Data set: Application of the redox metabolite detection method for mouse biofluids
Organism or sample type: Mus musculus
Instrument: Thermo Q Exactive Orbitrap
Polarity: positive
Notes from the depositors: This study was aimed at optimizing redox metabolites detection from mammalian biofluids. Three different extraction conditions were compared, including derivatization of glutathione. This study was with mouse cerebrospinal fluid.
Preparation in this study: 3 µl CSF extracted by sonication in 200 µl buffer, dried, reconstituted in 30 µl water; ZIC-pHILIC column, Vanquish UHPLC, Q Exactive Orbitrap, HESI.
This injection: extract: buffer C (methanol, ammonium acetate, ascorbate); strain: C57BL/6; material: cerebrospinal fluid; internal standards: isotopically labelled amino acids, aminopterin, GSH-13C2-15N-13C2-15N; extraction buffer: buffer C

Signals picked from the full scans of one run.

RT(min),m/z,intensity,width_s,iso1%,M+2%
14.16,173.201,2.9e4,106,-,-
14.16,181.170,2.7e4,21,-,-
14.16,439.220,2.7e4,32,-,-
14.16,336.310,2.3e4,17,-,-
14.16,210.108,2.1e4,14,-,-
14.16,550.217,1.9e4,12,-,-
14.16,118.123,1.8e4,12,-,-
14.16,127.050,1.6e4,9,-,-
14.18,424.363,3.7e4,116,-,-
14.18,225.052,3.2e4,28,-,-
14.18,79.021,3.2e4,70,-,-
14.18,118.050,2.5e4,15,-,-
14.18,180.102,2.1e4,12,-,-
14.21,621.438,2.6e4,12,-,-
14.21,493.408,2.4e4,17,-,-
14.21,193.170,2.1e4,14,-,-
14.21,152.071,1.9e4,15,-,-
14.21,275.164,1.6e4,15,-,-
14.24,121.101,3.2e4,38,-,-
14.24,160.120,3.1e4,69,-,-
14.24,191.128,2.9e4,23,-,-
14.24,87.044,2.8e4,45,-,-
14.24,297.040,2.7e4,19,-,-
14.24,220.182,2.4e4,9,-,-
14.24,215.164,2.3e4,26,-,-
14.24,285.200,2.1e4,17,-,-
14.26,147.076,4.4e4,14,-,-
14.26,203.955,3.6e4,119,-,-
14.26,247.184,3.3e4,18,-,-
14.26,221.074,2.6e4,69,-,-
14.26,236.113,2.3e4,30,-,-
14.26,114.066,2.2e4,8,-,-
14.26,223.096,2.0e4,24,-,-
14.26,187.133,1.4e4,15,-,-
14.29,137.071,5.7e4,50,-,-
14.29,226.097,5.2e4,98,-,-
14.29,217.107,2.1e4,29,-,-
14.29,121.086,2.0e4,18,-,-
14.29,181.122,2.0e4,12,-,-
14.29,124.076,1.9e4,17,-,-
14.31,140.107,2.7e4,14,-,-
14.31,163.112,2.4e4,20,-,-
14.31,290.268,2.2e4,8,-,-
14.34,109.101,3.6e4,127,-,-
14.34,261.121,2.8e4,15,-,-
14.34,197.154,2.3e4,12,-,-
14.34,157.086,2.1e4,12,-,-
14.34,275.257,1.8e4,8,-,-
14.34,208.162,1.7e4,20,-,-
14.36,224.185,2.8e4,47,-,-
14.36,167.147,2.7e4,97,-,-
14.36,326.146,2.1e4,17,-,-
14.36,195.138,1.9e4,18,-,-
14.39,180.159,3.8e4,109,-,-
14.39,468.389,3.1e4,117,-,-
14.39,251.070,3.1e4,100,-,-
14.39,380.336,3.0e4,163,-,-
14.39,614.482,2.6e4,35,-,-
14.39,309.227,2.6e4,80,-,-
14.39,326.280,2.1e4,15,-,-
14.39,133.086,2.0e4,24,-,-
14.39,200.128,1.9e4,15,-,-
14.39,145.133,1.8e4,9,-,-
14.41,164.136,3.5e4,89,-,-
14.41,253.179,3.4e4,108,-,-
14.41,200.201,3.0e4,71,-,-
14.41,239.102,2.9e4,87,-,-
14.41,314.146,2.6e4,15,-,-
14.41,293.174,2.5e4,18,-,-
14.41,129.139,2.1e4,17,-,-
14.41,158.165,2.0e4,8,-,-
14.41,185.154,2.0e4,14,-,-
14.41,144.102,2.0e4,35,-,-
14.41,186.912,1.8e4,14,-,-
14.41,187.945,1.5e4,17,-,-
14.44,244.190,3.6e4,151,-,-
14.44,130.933,3.3e4,53,-,-
14.44,183.102,3.2e4,136,-,-
14.44,371.101,3.1e4,62,-,-
14.44,280.162,2.7e4,36,-,-
14.44,405.299,2.7e4,44,-,-
14.44,166.046,2.3e4,57,-,-
14.44,196.133,2.1e4,42,-,-
14.44,344.227,2.0e4,30,-,-
14.44,221.017,1.9e4,11,-,-
14.46,139.018,1.1e5,36,-,-
14.49,125.096,4.5e4,117,-,-
14.49,126.091,2.8e4,95,-,-
14.49,520.436,1.8e4,20,-,-
14.51,140.118,3.7e4,182,-,-
14.51,364.136,3.0e4,95,-,-
14.51,336.310,2.9e4,44,-,-
14.51,241.059,2.8e4,21,-,-
14.51,300.201,2.5e4,26,-,-
14.51,193.170,2.4e4,15,-,-
14.51,400.350,1.8e4,14,-,-
14.54,74.060,7.3e4,95,-,-
14.54,170.165,4.5e4,105,-,-
14.54,106.086,4.0e4,60,-,-
14.54,168.123,3.2e4,143,-,-
